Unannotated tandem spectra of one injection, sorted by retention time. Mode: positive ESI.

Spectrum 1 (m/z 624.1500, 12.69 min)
ABUNDANT (> 33 %) at m/z 602.001	592.563	591.811.
LESS ABUNDANT (8–33 %) at m/z 615.124	602.886	570.057	560.300	559.480	551.334	529.120	478.750	470.929.
LOW ABUNDANCE (≤ 8 %) at m/z 616.047	606.200	593.514	583.137	560.916	558.784	537.161	529.822	528.460	522.231	521.516	519.901	515.143	500.285	499.370	469.815.

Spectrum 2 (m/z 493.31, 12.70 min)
ABUNDANT (> 33 %) at m/z 485.026	484.257.
LESS ABUNDANT (8–33 %) at m/z 463.082	462.366	433.464	333.221	320.779	272.204.
LOW ABUNDANCE (≤ 8 %) at m/z 475.903	475.280	470.796	447.153	435.849	432.852	421.873	415.183	405.243	378.246	373.180	369.298	334.327	329.683	311.987	280.172	250.170.

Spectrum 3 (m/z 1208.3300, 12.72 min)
ABUNDANT (> 33 %) at m/z 1079.407.
LESS ABUNDANT (8–33 %) at m/z 1061.285	918.336	900.327.
LOW ABUNDANCE (≤ 8 %) at m/z 847.407	829.243.

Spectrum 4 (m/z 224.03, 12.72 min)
ABUNDANT (> 33 %) at m/z 206.028	167.976	164.168	136.002	107.880.
LESS ABUNDANT (8–33 %) at m/z 195.964	182.885	181.956	165.058	109.997.
LOW ABUNDANCE (≤ 8 %) at m/z 190.121	136.982.

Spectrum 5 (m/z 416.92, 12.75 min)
ABUNDANT (> 33 %) at m/z 410.462	395.666	394.929	357.105.
LESS ABUNDANT (8–33 %) at m/z 401.891	399.253	389.117	272.275.
LOW ABUNDANCE (≤ 8 %) at m/z 407.455	404.769	398.095	389.925	380.658	337.982	320.958	298.928	271.301	259.182.

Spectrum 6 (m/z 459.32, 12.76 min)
ABUNDANT (> 33 %) at m/z 449.986	346.208	246.158.
LESS ABUNDANT (8–33 %) at m/z 441.454	440.541	423.206	414.668	413.112	407.206	146.021.
LOW ABUNDANCE (≤ 8 %) at m/z 450.900	442.303	430.529	427.158	421.257	418.902	415.509	407.983	401.360	399.178	393.212	385.222	359.193	357.054	318.200	314.317	307.370.

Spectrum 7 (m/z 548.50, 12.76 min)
ABUNDANT (> 33 %) at m/z 539.180	526.242	517.294	459.214	449.709	423.431.
LESS ABUNDANT (8–33 %) at m/z 539.881	534.532	531.131	530.274	526.895	525.633	518.047	516.491	511.068	495.720	491.037	489.095	467.705	451.259	450.394	432.069	429.950	415.096	414.302	409.232	406.466	251.260.

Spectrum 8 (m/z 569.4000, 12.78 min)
ABUNDANT (> 33 %) at m/z 509.369	370.236	313.193.
LESS ABUNDANT (8–33 %) at m/z 551.304	510.408	493.338	371.267.
LOW ABUNDANCE (≤ 8 %) at m/z 560.037	552.333	537.466	533.125	531.157	523.345	516.299	494.267	440.488	425.219	314.191	223.130	222.078.

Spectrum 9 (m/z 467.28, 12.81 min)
ABUNDANT (> 33 %) at m/z 431.091	349.166.
LESS ABUNDANT (8–33 %) at m/z 429.139	387.239	385.282	354.114.
LOW ABUNDANCE (≤ 8 %) at m/z 449.415	351.338	331.247	313.201	251.161.

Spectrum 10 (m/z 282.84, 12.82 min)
ABUNDANT (> 33 %) at m/z 267.251	265.113	259.743	259.113	239.163.
LESS ABUNDANT (8–33 %) at m/z 280.778	255.242	251.249	247.099	246.127	240.172	236.178	234.912	227.270	225.152	210.185	209.102	203.222	196.795	195.102	190.191	183.110	177.999	154.956	147.115	135.092	134.175	98.923.

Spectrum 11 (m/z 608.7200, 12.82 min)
ABUNDANT (> 33 %) at m/z 544.440.
LESS ABUNDANT (8–33 %) at m/z 535.894	535.209.
LOW ABUNDANCE (≤ 8 %) at m/z 591.464	577.063	572.384	545.824	543.038	530.377	522.528	512.256	464.430	463.677.

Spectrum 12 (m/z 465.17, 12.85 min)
ABUNDANT (> 33 %) at m/z 429.138	349.161.
LESS ABUNDANT (8–33 %) at m/z 446.983	385.206	331.234.
LOW ABUNDANCE (≤ 8 %) at m/z 446.183	407.127	313.188	281.294	251.095.

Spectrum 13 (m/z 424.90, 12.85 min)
ABUNDANT (> 33 %) at m/z 407.307	406.350	389.417	356.322	325.206.
LESS ABUNDANT (8–33 %) at m/z 422.905	416.017	415.365	401.407	393.473	392.233	387.275	380.181	379.333	378.249	368.833	357.305	342.956	327.684	326.887	326.238	311.192	310.085	285.952	273.206	260.239	203.017	199.111.

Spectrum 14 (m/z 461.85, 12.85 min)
ABUNDANT (> 33 %) at m/z 443.241	348.290.
LESS ABUNDANT (8–33 %) at m/z 444.426	433.358	425.195	417.494	415.347	401.295	347.431	346.196	247.135	246.146	244.187.
LOW ABUNDANCE (≤ 8 %) at m/z 445.531	441.993	439.912	438.393	432.222	431.357	418.415	408.253	402.263	388.960	361.155	331.333	327.874	309.315	288.898.

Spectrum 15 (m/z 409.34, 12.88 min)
ABUNDANT (> 33 %) at m/z 390.981	373.189	327.200.
LESS ABUNDANT (8–33 %) at m/z 371.176	355.046	329.205	309.112	291.213	273.093.
LOW ABUNDANCE (≤ 8 %) at m/z 353.254	348.899	331.242	323.179	313.152	311.276	293.101	279.166	255.227	163.170.

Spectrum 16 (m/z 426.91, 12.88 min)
ABUNDANT (> 33 %) at m/z 410.313	409.269	408.397	399.219	391.354	390.725	389.410	369.379	347.122	345.200	312.888.
LESS ABUNDANT (8–33 %) at m/z 417.768	401.389	382.432	380.771	371.138	363.413	362.106	353.217	350.799	330.292	328.339	316.912	295.186	288.693	264.925	263.233	261.097.

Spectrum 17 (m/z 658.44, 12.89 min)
ABUNDANT (> 33 %) at m/z 431.278	370.066.
LESS ABUNDANT (8–33 %) at m/z 640.304	413.482	227.843.
LOW ABUNDANCE (≤ 8 %) at m/z 649.435	641.384	639.651	625.586	621.891	621.055	618.075	593.996	593.290	585.654	564.156	483.111	481.768	458.338	414.225	349.218	199.896.

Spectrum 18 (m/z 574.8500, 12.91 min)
ABUNDANT (> 33 %) at m/z 564.227	557.319	556.339	539.283	517.333	500.817	489.133.
LESS ABUNDANT (8–33 %) at m/z 554.906	542.060	538.312	531.291	529.268	528.202	512.603	511.406	510.340	501.542	484.695	457.121	439.469	423.172	420.195	403.412	384.089	373.389	361.158	349.103	333.291.

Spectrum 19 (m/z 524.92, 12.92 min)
ABUNDANT (> 33 %) at m/z 515.717	515.107	506.536	492.293	489.123.
LESS ABUNDANT (8–33 %) at m/z 516.394	507.372	496.211	493.315	491.428	488.211	486.977	480.316	479.098	478.219	474.305	465.223	446.232	445.024	438.967	434.778	426.747	421.119	409.263	407.197	396.109	348.941	320.251.

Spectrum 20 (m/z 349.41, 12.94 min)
ABUNDANT (> 33 %) at m/z 331.213	251.076	221.161.
LESS ABUNDANT (8–33 %) at m/z 223.126.
LOW ABUNDANCE (≤ 8 %) at m/z 332.306	316.986	292.854	291.001	279.024	265.049	261.071	252.065	246.265	239.007	235.046	225.119	136.926.

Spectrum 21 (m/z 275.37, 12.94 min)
ABUNDANT (> 33 %) at m/z 257.195	239.154	159.193	147.051	145.060.
LESS ABUNDANT (8–33 %) at m/z 229.209	215.249	211.097	197.207	183.198	175.129	173.080	171.091	161.035	157.063	132.891	131.031	118.950	104.987	90.874.
LOW ABUNDANCE (≤ 8 %) at m/z 247.302	233.224	219.091	200.979	187.130	149.084	135.057	106.985.

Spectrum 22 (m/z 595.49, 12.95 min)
ABUNDANT (> 33 %) at m/z 578.206	577.231	559.347	548.788	531.259	530.358.
LESS ABUNDANT (8–33 %) at m/z 589.683	572.833	567.269	563.619	562.710	562.025	558.669	549.725	540.004	538.081	537.428	535.008	526.995	479.532	478.706	477.118	467.804	453.117	401.252	381.410	367.312	355.228.

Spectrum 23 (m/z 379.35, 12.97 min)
ABUNDANT (> 33 %) at m/z 361.166	309.267	263.154.
LESS ABUNDANT (8–33 %) at m/z 362.287	333.104.
LOW ABUNDANCE (≤ 8 %) at m/z 370.710	369.797	359.795	356.332	355.008	352.773	347.299	343.329	327.002	324.298	320.266	318.987	312.850	310.332	298.922	291.181	280.707	254.299	242.263	223.069	139.835.

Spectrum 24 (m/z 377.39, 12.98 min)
ABUNDANT (> 33 %) at m/z 359.234.
LESS ABUNDANT (8–33 %) at m/z 360.296	277.330	258.997.
LOW ABUNDANCE (≤ 8 %) at m/z 368.210	319.178	260.019	253.926	219.028	192.004.

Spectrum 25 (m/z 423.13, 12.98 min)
ABUNDANT (> 33 %) at m/z 414.116	404.766	387.242	355.247.
LESS ABUNDANT (8–33 %) at m/z 407.990	403.852	402.454	391.312	381.060	377.089	375.322	369.387	365.188	335.142	325.153	307.118	306.076	291.209.
LOW ABUNDANCE (≤ 8 %) at m/z 417.703	416.481	414.958	400.254	385.299	331.267	323.322	303.198	288.152	284.069.

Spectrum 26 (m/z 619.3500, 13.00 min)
ABUNDANT (> 33 %) at m/z 601.602	600.922	583.213	573.029	502.984	483.282.
LESS ABUNDANT (8–33 %) at m/z 610.105	599.406	589.676	588.636	587.703	581.246	573.641	561.100	553.860	519.549	507.212	500.984	478.522	475.762	474.903	463.429	458.335	447.751	441.110	405.418	393.655	379.259.

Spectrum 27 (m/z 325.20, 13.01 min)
ABUNDANT (> 33 %) at m/z 307.188	289.135.
LESS ABUNDANT (8–33 %) at m/z 271.197.
LOW ABUNDANCE (≤ 8 %) at m/z 293.020	279.299	253.219	237.286	229.220	225.072	215.215	211.122	194.980	175.004	163.200	159.028	123.051.

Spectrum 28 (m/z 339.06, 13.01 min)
ABUNDANT (> 33 %) at m/z 330.061	320.974.
LESS ABUNDANT (8–33 %) at m/z 303.342	285.872	284.955	282.325	279.134	211.014	207.251	188.839.
LOW ABUNDANCE (≤ 8 %) at m/z 326.867	324.400	321.978	311.683	309.999	293.188	271.254	259.064	258.070	257.010	255.302	222.840	199.043	196.914	184.820	175.046	156.991	119.936.

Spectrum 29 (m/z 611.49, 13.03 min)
ABUNDANT (> 33 %) at m/z 593.185	589.720	575.253	564.725	551.234	547.296	537.806	529.883	492.774	395.178.
LESS ABUNDANT (8–33 %) at m/z 594.298	591.010	588.430	584.735	579.209	569.071	546.077	539.521	494.730	486.729	467.282	437.253	384.392	373.985	357.125	356.071	330.189	298.841.

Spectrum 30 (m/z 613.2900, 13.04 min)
ABUNDANT (> 33 %) at m/z 595.373	549.459	548.536.
LESS ABUNDANT (8–33 %) at m/z 594.589	586.335	581.042	576.964	572.605	569.533	559.127	555.276	554.536	550.689	541.417	540.307	537.282	535.226	533.448	528.649	527.290	511.653	495.495	490.213	474.101	448.115	435.414	408.238	379.310.

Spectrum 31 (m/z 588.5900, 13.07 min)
ABUNDANT (> 33 %) at m/z 571.360	570.285	556.203	552.160	524.247	523.027.
LESS ABUNDANT (8–33 %) at m/z 559.353	553.092	548.729	545.607	543.061	531.237	530.378	517.048	514.416	507.142	501.853	485.555	474.548	471.978	471.000	466.853	460.756	445.288	370.034	355.265	264.874	189.198.

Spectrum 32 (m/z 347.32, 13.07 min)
ABUNDANT (> 33 %) at m/z 329.210.
LESS ABUNDANT (8–33 %) at m/z 338.124	330.159	319.296	277.145	247.230.
LOW ABUNDANCE (≤ 8 %) at m/z 331.778	326.895	320.943	308.885	305.056	303.298	290.780	289.206	278.242	275.117	273.036	266.802	264.954	261.093	259.142	253.194	251.163	249.137	248.221	243.299	223.089	194.991.

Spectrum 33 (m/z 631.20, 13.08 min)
ABUNDANT (> 33 %) at m/z 609.060	599.614	598.863	566.409.
LESS ABUNDANT (8–33 %) at m/z 622.038	613.350	610.030	595.346	590.107	585.251	576.889	568.274	567.295	557.559	541.447	529.355	528.524	513.277	486.898	485.552.
LOW ABUNDANCE (≤ 8 %) at m/z 600.515	591.325	577.731	573.049	565.800	535.967	486.298	477.704.

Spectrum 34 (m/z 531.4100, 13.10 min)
ABUNDANT (> 33 %) at m/z 522.497	513.344.
LESS ABUNDANT (8–33 %) at m/z 495.053	441.713	432.687	180.129.
LOW ABUNDANCE (≤ 8 %) at m/z 523.559	517.606	516.778	509.448	508.420	500.393	496.126	492.928	487.084	485.193	473.340	472.659	445.395	417.171	413.229	405.840	251.017	245.827.

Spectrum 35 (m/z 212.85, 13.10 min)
ABUNDANT (> 33 %) at m/z 198.234	194.984	177.182	157.135	142.926.
LESS ABUNDANT (8–33 %) at m/z 175.826	163.182	154.003	132.020	130.169	129.009	121.017	96.913.
LOW ABUNDANCE (≤ 8 %) at m/z 197.087	180.157	172.120	84.966	81.108.

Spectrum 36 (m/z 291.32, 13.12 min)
ABUNDANT (> 33 %) at m/z 273.220.
LESS ABUNDANT (8–33 %) at m/z 255.098	217.140.
LOW ABUNDANCE (≤ 8 %) at m/z 245.144	237.212	233.192	227.286	219.123	207.205	199.149	197.007	195.082	188.914	175.145	171.078	161.186	159.091	157.108	147.010	145.024	134.877	133.989	131.061	130.000	117.040.

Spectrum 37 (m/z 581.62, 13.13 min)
ABUNDANT (> 33 %) at m/z 563.146	549.451.
LESS ABUNDANT (8–33 %) at m/z 550.557	544.939	537.242	535.095	523.784	521.366	517.411	507.416	394.305.
LOW ABUNDANCE (≤ 8 %) at m/z 564.510	553.547	523.119	516.625	505.461	503.527	487.401	478.389	467.459	464.940	463.279	451.992	451.247	395.245	386.117	380.320	348.211.

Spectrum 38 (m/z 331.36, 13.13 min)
ABUNDANT (> 33 %) at m/z 313.151	221.066.
LESS ABUNDANT (8–33 %) at m/z 247.126.
LOW ABUNDANCE (≤ 8 %) at m/z 303.101	295.151.

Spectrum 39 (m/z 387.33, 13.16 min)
ABUNDANT (> 33 %) at m/z 349.196	274.161	113.999.
LESS ABUNDANT (8–33 %) at m/z 369.245	357.256	329.299	299.354	289.115	257.223	229.183	217.083	160.166.
LOW ABUNDANCE (≤ 8 %) at m/z 377.936	370.171	360.211	358.027	355.412	351.212	331.367	327.297	321.217	317.207	309.751	300.253	272.330	271.123	258.196	218.119.

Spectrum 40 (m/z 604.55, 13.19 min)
ABUNDANT (> 33 %) at m/z 572.166.
LESS ABUNDANT (8–33 %) at m/z 596.366	590.427	588.355	587.572	586.676	585.904	573.336	569.211	568.464	559.210	558.501	547.217	543.700	540.399	536.917	533.257	530.891	525.221	524.143	506.312	489.255	486.906	485.111	478.086	477.057	469.198	459.380.

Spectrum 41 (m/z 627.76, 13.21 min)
ABUNDANT (> 33 %) at m/z 612.372	610.354	609.383	597.197	595.185	591.375	555.000	497.212.
LESS ABUNDANT (8–33 %) at m/z 618.315	617.193	608.265	598.017	596.370	590.712	589.718	589.090	581.124	567.370	563.445	535.395	518.940	511.409	499.231	498.219	495.244	487.182	427.323	354.902.

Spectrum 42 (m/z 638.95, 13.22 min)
ABUNDANT (> 33 %) at m/z 629.986	621.362	620.591	574.239.
LESS ABUNDANT (8–33 %) at m/z 629.276	616.587	610.192	609.062	607.916	605.977	603.536	602.863	601.244	596.534	592.964	581.105	577.928	574.928	565.019	552.891	547.547	534.660	533.672	522.978	520.719	511.390	507.327	329.388.

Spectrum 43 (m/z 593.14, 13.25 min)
ABUNDANT (> 33 %) at m/z 561.084	529.062	528.237	513.574.
LESS ABUNDANT (8–33 %) at m/z 561.929	514.595.
LOW ABUNDANCE (≤ 8 %) at m/z 583.986	583.263	575.472	574.598	562.639	560.336	556.701	535.325	519.077	512.859	496.815	496.206	448.927	447.934	403.157.

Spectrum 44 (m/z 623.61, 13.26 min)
ABUNDANT (> 33 %) at m/z 559.033	558.218.
LESS ABUNDANT (8–33 %) at m/z 591.103	478.383	477.740	362.191.
LOW ABUNDANCE (≤ 8 %) at m/z 614.497	605.310	601.898	592.525	544.529	536.533	526.802	526.174	262.197.

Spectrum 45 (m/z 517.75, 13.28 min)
ABUNDANT (> 33 %) at m/z 489.148	436.896	428.082	237.064.
LESS ABUNDANT (8–33 %) at m/z 508.276	503.517	437.860	427.405	407.973	394.146	180.063.
LOW ABUNDANCE (≤ 8 %) at m/z 509.216	499.415	490.335	485.800	485.197	480.907	459.337	408.777	403.136	401.375	399.859	399.204	394.791	391.452	386.300	351.426	238.154.

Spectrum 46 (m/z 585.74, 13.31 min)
ABUNDANT (> 33 %) at m/z 520.502.
LESS ABUNDANT (8–33 %) at m/z 553.732	521.478.
LOW ABUNDANCE (≤ 8 %) at m/z 554.430	528.165	527.274	519.839	512.597	511.760	507.116	506.369	489.421	439.712.

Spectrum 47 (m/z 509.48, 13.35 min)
ABUNDANT (> 33 %) at m/z 500.430	419.790.
LESS ABUNDANT (8–33 %) at m/z 491.227	487.551	410.682	384.321	180.086.
LOW ABUNDANCE (≤ 8 %) at m/z 492.395	486.701	478.578	473.154	451.314	449.263	411.337	401.129	251.156.

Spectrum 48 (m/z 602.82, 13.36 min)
ABUNDANT (> 33 %) at m/z 571.842	569.888	538.186.
LESS ABUNDANT (8–33 %) at m/z 594.045	593.043	585.413	584.523	580.649	579.763	570.939	568.826	558.171	557.216	537.421	529.323	523.024	487.275.
LOW ABUNDANCE (≤ 8 %) at m/z 583.787	572.473	567.035	566.419	564.837	559.303	556.065	545.320	543.427	542.497	455.946.

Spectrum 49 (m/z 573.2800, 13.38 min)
ABUNDANT (> 33 %) at m/z 556.462	555.266	508.583	455.037.
LESS ABUNDANT (8–33 %) at m/z 564.051	554.386	550.273	542.544	541.580	540.941	537.116	534.969	528.079	514.836	513.326	511.170	503.494	490.845	448.428	445.497	432.945	420.658	413.207	365.745	363.713	312.795	287.798	245.094.

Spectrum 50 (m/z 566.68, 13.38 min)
ABUNDANT (> 33 %) at m/z 549.290	548.348	535.499	534.716	531.261	530.352	521.114	509.180	506.674	502.553	494.481	493.690	451.077.
LESS ABUNDANT (8–33 %) at m/z 544.129	538.579	537.906	523.149	522.328	520.293	510.287	498.837	477.779	469.499	453.253	446.931	421.300	385.866	377.854.

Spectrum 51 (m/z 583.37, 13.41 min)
ABUNDANT (> 33 %) at m/z 565.513	547.204	537.071	518.361.
LESS ABUNDANT (8–33 %) at m/z 573.961	566.447	564.547	554.949	553.551	551.259	546.161	539.321	525.496	524.808	522.995	515.164	501.610	497.309	493.321	491.490	487.082	479.203	477.213	467.121	464.819	456.789	435.738	263.219.

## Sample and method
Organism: Okeania lorea
Instrument: LTQ Advantage Max spectrometer
Study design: Cyanobacterial samples identified as Okeania lorea were analysed by LC-MS/MS for GNPS molecular networking.
Run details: method: LTQ Advantage Max
Study: Cyanobacteria, Okeania lorea
